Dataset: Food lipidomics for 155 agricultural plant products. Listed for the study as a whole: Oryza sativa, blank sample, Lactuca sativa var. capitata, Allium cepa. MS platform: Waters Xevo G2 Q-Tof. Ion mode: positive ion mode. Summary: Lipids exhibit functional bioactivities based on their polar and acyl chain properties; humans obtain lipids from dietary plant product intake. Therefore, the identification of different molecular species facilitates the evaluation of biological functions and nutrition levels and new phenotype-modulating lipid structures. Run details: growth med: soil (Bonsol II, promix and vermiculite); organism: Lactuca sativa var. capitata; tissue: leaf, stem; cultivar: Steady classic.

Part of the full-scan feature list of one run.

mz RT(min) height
221.154 1.48 5.6e2
1053.635 1.49 1.0e3
516.328 1.49 7.7e2
355.265 1.49 6.1e2
479.298 1.49 3.4e2
623.219 1.50 3.8e2
188.964 1.50 3.4e2
336.255 1.52 8.5e2
620.392 1.52 4.7e2
621.219 1.53 5.1e2
605.210 1.53 4.2e2
494.311 1.53 3.8e2
197.001 1.53 3.4e2
995.805 1.55 1.4e3
601.421 1.55 8.0e2
573.372 1.56 1.4e3
1046.669 1.56 1.1e3
996.299 1.56 7.4e2
560.381 1.56 6.9e2
1054.603 1.56 3.1e2
995.314 1.58 5.5e2
573.357 1.59 8.8e2
1327.736 1.59 4.6e2
244.219 1.59 4.4e2
1036.669 1.59 3.9e2
207.160 1.59 3.3e2
170.121 1.63 4.9e2
313.274 1.63 4.7e2
617.418 1.63 3.7e2
337.275 1.63 3.2e2
411.308 1.64 5.6e2
584.418 1.66 1.1e3
601.425 1.66 1.1e3
585.435 1.66 3.7e2
462.313 1.66 3.4e2
425.218 1.66 3.2e2
522.342 1.66 5.5e2
619.435 1.66 4.2e2
144.986 1.66 4.1e2
602.439 1.67 3.8e2
391.285 1.67 3.4e2
780.540 1.67 3.4e2
147.937 1.67 4.2e2
583.392 1.68 4.9e2
188.958 1.68 8.3e2
602.427 1.68 7.2e2
369.123 1.68 4.5e2
619.445 1.68 4.0e2
190.963 1.69 6.1e2
197.005 1.69 4.0e2
1269.391 1.69 3.3e2
228.233 1.70 1.3e3
149.930 1.70 9.7e2
391.264 1.70 4.5e2
129.105 1.70 3.3e2
170.124 1.70 4.7e2
951.548 1.70 3.3e2
951.799 1.71 5.7e2
171.151 1.71 4.1e2
302.303 1.71 1.3e3
391.276 1.71 7.9e2
190.957 1.71 7.7e2
952.057 1.71 6.9e2
303.312 1.71 3.2e2
692.476 1.72 3.8e2
633.409 1.73 1.1e3
619.433 1.73 9.3e2
329.266 1.73 5.6e2
199.169 1.73 5.0e2
411.275 1.73 4.5e2
989.057 1.73 3.9e2
599.402 1.74 7.7e2
583.338 1.74 7.4e2
870.530 1.74 4.0e2
989.305 1.74 3.6e2
428.202 1.74 7.5e2
854.499 1.74 4.1e2
326.379 1.74 3.7e2
170.135 1.74 3.5e2
146.985 1.74 7.7e2
877.531 1.74 4.7e2
989.549 1.74 4.2e2
296.191 1.74 3.5e2
147.932 1.75 8.7e2
589.372 1.75 5.8e2
190.960 1.75 5.6e2
261.246 1.75 4.9e2
627.430 1.75 3.7e2
658.379 1.75 1.3e3
856.548 1.75 9.8e2
621.303 1.75 7.0e2
428.215 1.75 6.3e2
337.162 1.75 5.9e2
599.411 1.75 3.3e2
226.162 1.75 3.1e2
149.025 1.76 4.9e2
856.562 1.76 4.2e2
878.508 1.76 3.7e2
317.170 1.76 3.6e2
171.142 1.76 3.4e2
583.354 1.76 1.5e3
409.175 1.76 1.1e3
583.404 1.76 7.8e2
144.983 1.76 4.5e2
909.456 1.76 4.4e2
149.933 1.77 9.8e2
368.151 1.77 6.7e2
870.507 1.77 6.3e2
856.532 1.77 6.3e2
690.498 1.77 6.0e2
617.421 1.77 5.0e2
691.494 1.77 4.4e2
411.178 1.77 4.1e2
599.330 1.77 3.6e2
291.237 1.78 1.4e3
584.410 1.78 5.7e2
540.326 1.78 4.3e2
149.021 1.78 3.1e2
535.368 1.79 8.5e2
532.352 1.79 6.5e2
500.334 1.79 4.8e2
517.335 1.79 4.7e2
170.127 1.79 4.3e2
691.511 1.79 3.2e2
171.152 1.79 3.1e2
575.392 1.80 6.5e2
512.420 1.80 6.5e2
547.359 1.81 1.5e3
509.284 1.81 1.1e3
613.222 1.81 5.6e2
181.121 1.81 5.3e2
742.458 1.81 5.0e2
714.496 1.81 4.1e2
584.431 1.81 3.0e2
518.341 1.83 8.1e2
677.370 1.83 6.5e2
170.129 1.83 5.9e2
468.390 1.84 6.7e2
1001.046 1.84 5.9e2
913.999 1.84 4.6e2
985.540 1.84 3.1e2
999.811 1.85 1.4e3
998.805 1.85 1.1e3
614.228 1.85 6.7e2
398.295 1.85 4.3e2
1077.625 1.85 4.2e2
199.173 1.85 4.1e2
391.289 1.85 3.0e2
424.363 1.86 7.1e2
616.400 1.86 5.1e2
997.049 1.87 6.5e2
169.131 1.87 4.8e2
356.285 1.87 1.4e3
540.317 1.87 1.0e3
602.428 1.87 8.6e2
985.302 1.87 6.2e2
617.413 1.87 5.5e2
245.221 1.87 3.8e2
614.241 1.87 3.6e2
337.277 1.88 1.2e3
615.401 1.88 1.1e3
583.415 1.88 9.2e2
517.328 1.88 5.7e2
585.430 1.88 3.9e2
999.835 1.88 3.8e2
745.414 1.88 3.8e2
118.086 1.88 3.6e2
320.203 1.88 3.1e2
337.272 1.88 8.8e2
263.234 1.88 8.0e2
188.959 1.88 5.9e2
1000.076 1.88 4.2e2
498.348 1.89 4.4e2
472.370 1.89 3.8e2
190.965 1.89 3.7e2
151.097 1.89 3.6e2
661.436 1.89 3.5e2
999.308 1.89 3.2e2
401.283 1.89 3.0e2
555.286 1.89 3.0e2
147.936 1.91 1.3e3
517.324 1.91 8.6e2
344.313 1.91 8.0e2
583.405 1.91 7.6e2
363.309 1.91 7.4e2
856.547 1.91 3.9e2
170.133 1.91 3.0e2
149.932 1.91 7.7e2
181.121 1.91 6.2e2
600.416 1.91 6.1e2
454.295 1.92 1.4e3
616.413 1.92 1.1e3
585.425 1.92 3.6e2
454.287 1.92 1.3e3
603.436 1.92 4.0e2
319.284 1.93 1.0e3
996.807 1.93 3.2e2
188.956 1.94 8.1e2
676.449 1.94 6.5e2
997.072 1.94 4.7e2
428.338 1.94 3.6e2
349.255 1.94 3.1e2
335.257 1.95 6.7e2
676.464 1.95 5.0e2
336.326 1.95 3.3e2
1133.639 1.95 3.0e2
995.829 1.96 1.2e3
227.126 1.96 1.0e3
461.169 1.96 4.2e2
995.070 1.97 1.5e3
996.087 1.97 5.7e2
994.816 1.97 5.7e2
301.214 1.97 3.7e2
297.208 1.98 1.5e3
243.211 1.98 1.5e3
394.286 1.98 1.0e3
283.203 1.98 6.5e2
632.406 1.98 3.4e2
262.220 2.00 8.7e2
995.861 2.00 4.1e2
300.286 2.00 3.9e2
279.154 2.00 3.8e2
702.471 2.00 1.1e3
275.257 2.00 8.4e2
692.453 2.00 4.8e2
227.132 2.00 4.6e2
714.506 2.00 3.2e2
199.168 2.01 4.4e2
995.585 2.01 7.5e2
584.417 2.01 3.6e2
242.249 2.02 7.6e2
300.292 2.02 6.1e2
633.427 2.02 4.0e2
346.334 2.02 3.5e2
149.021 2.02 7.8e2
674.455 2.03 1.0e3
786.498 2.03 6.7e2
617.423 2.03 6.4e2
995.559 2.03 5.5e2
787.488 2.03 8.3e2
617.413 2.03 5.5e2
690.511 2.03 4.2e2
712.501 2.03 3.3e2
183.174 2.03 3.1e2
147.931 2.04 6.6e2
309.203 2.04 6.2e2
600.403 2.04 4.0e2
583.419 2.04 1.4e3
602.433 2.04 1.3e3
660.425 2.04 7.6e2
201.184 2.04 7.3e2
691.392 2.04 4.0e2
603.424 2.04 3.7e2
305.258 2.04 3.0e2
674.442 2.05 1.3e3
190.957 2.05 8.2e2
671.278 2.06 1.2e3
149.930 2.06 1.1e3
181.123 2.06 6.7e2
672.273 2.06 4.0e2
692.417 2.06 4.0e2
599.409 2.06 3.9e2
170.124 2.06 8.7e2
813.501 2.06 5.8e2
529.393 2.06 5.8e2
612.215 2.06 5.3e2
586.441 2.06 4.9e2
896.433 2.06 3.3e2
687.456 2.07 8.1e2
149.933 2.07 5.9e2
894.498 2.07 8.2e2
691.413 2.07 5.9e2
515.333 2.07 5.6e2
319.305 2.07 4.8e2
840.558 2.07 3.6e2
888.568 2.07 1.1e3
687.446 2.07 6.8e2
602.413 2.07 5.9e2
613.218 2.07 4.0e2
286.223 2.07 3.8e2
259.206 2.08 1.3e3
812.514 2.08 9.2e2
610.217 2.08 6.6e2
315.245 2.08 6.4e2
799.505 2.08 4.6e2
377.315 2.08 3.1e2
690.496 2.08 4.0e2
840.574 2.08 3.3e2
1127.959 2.09 3.7e2
647.449 2.09 3.6e2
700.463 2.09 9.6e2
718.465 2.09 7.1e2
207.156 2.09 4.1e2
320.300 2.09 3.3e2
270.244 2.09 3.0e2
602.429 2.10 1.3e3
242.249 2.10 1.3e3
798.502 2.10 1.2e3
190.956 2.10 6.4e2
515.311 2.10 5.9e2
354.334 2.10 3.8e2
992.076 2.10 3.4e2
329.263 2.10 3.2e2
646.457 2.10 7.6e2
840.543 2.10 6.3e2
701.457 2.10 5.4e2
228.193 2.11 7.8e2
798.491 2.11 7.7e2
375.272 2.11 6.8e2
147.930 2.11 6.8e2
701.467 2.11 6.4e2
787.507 2.11 3.7e2
742.485 2.11 3.6e2
599.431 2.11 3.4e2
190.960 2.11 1.1e3
170.129 2.11 6.6e2
541.344 2.11 4.1e2
770.471 2.11 1.2e3
646.447 2.11 6.8e2
118.083 2.11 4.4e2
676.425 2.11 3.7e2
179.068 2.13 5.1e2
634.414 2.13 3.8e2
181.124 2.13 3.1e2
585.415 2.14 7.4e2
629.270 2.15 5.7e2
149.928 2.15 4.9e2
615.403 2.15 3.7e2
629.257 2.16 8.7e2
1060.688 2.16 8.4e2
184.074 2.16 8.3e2
393.280 2.16 6.9e2
628.252 2.16 5.3e2
714.469 2.16 4.8e2
188.961 2.16 4.3e2
312.366 2.16 3.5e2
588.366 2.16 1.1e3
553.362 2.16 5.5e2
658.410 2.16 4.9e2
615.420 2.16 3.4e2
712.458 2.16 3.3e2
719.444 2.17 5.3e2
495.304 2.17 4.5e2
714.503 2.17 3.6e2
856.547 2.18 4.5e2
339.292 2.18 4.4e2
633.420 2.19 1.0e3
702.461 2.19 5.1e2
624.445 2.19 4.0e2
616.401 2.19 3.6e2
184.069 2.20 8.5e2
536.373 2.20 7.8e2
149.022 2.20 3.8e2
566.257 2.21 4.7e2
584.417 2.21 4.3e2
171.148 2.24 5.4e2
838.545 2.24 3.6e2
599.414 2.25 9.9e2
650.453 2.25 4.8e2
585.435 2.25 4.3e2
584.432 2.25 3.6e2
361.296 2.27 3.5e2
185.117 2.29 1.1e3
720.489 2.29 9.6e2
986.609 2.29 6.7e2
721.479 2.31 5.3e2
650.442 2.31 4.4e2
710.453 2.31 4.0e2
767.509 2.32 1.0e3
691.456 2.32 9.0e2
692.445 2.32 8.2e2
690.488 2.32 5.6e2
747.401 2.32 5.6e2
678.439 2.34 1.2e3
647.467 2.34 9.0e2
822.535 2.34 7.4e2
715.461 2.34 5.1e2
712.492 2.34 4.9e2
646.462 2.35 1.1e3
617.414 2.35 9.8e2
147.934 2.35 4.9e2
300.287 2.35 4.5e2
987.616 2.35 3.2e2
773.514 2.37 6.6e2
818.522 2.37 5.1e2
774.500 2.37 3.1e2
743.434 2.38 5.9e2
581.404 2.38 5.3e2
690.515 2.38 3.7e2
609.411 2.38 3.2e2
738.486 2.40 9.6e2
772.524 2.41 1.5e3
680.476 2.41 1.0e3
776.473 2.41 6.3e2
171.147 2.41 4.2e2
190.957 2.43 5.8e2
854.526 2.43 5.4e2
623.416 2.43 4.6e2
283.202 2.43 3.1e2
623.406 2.44 8.6e2
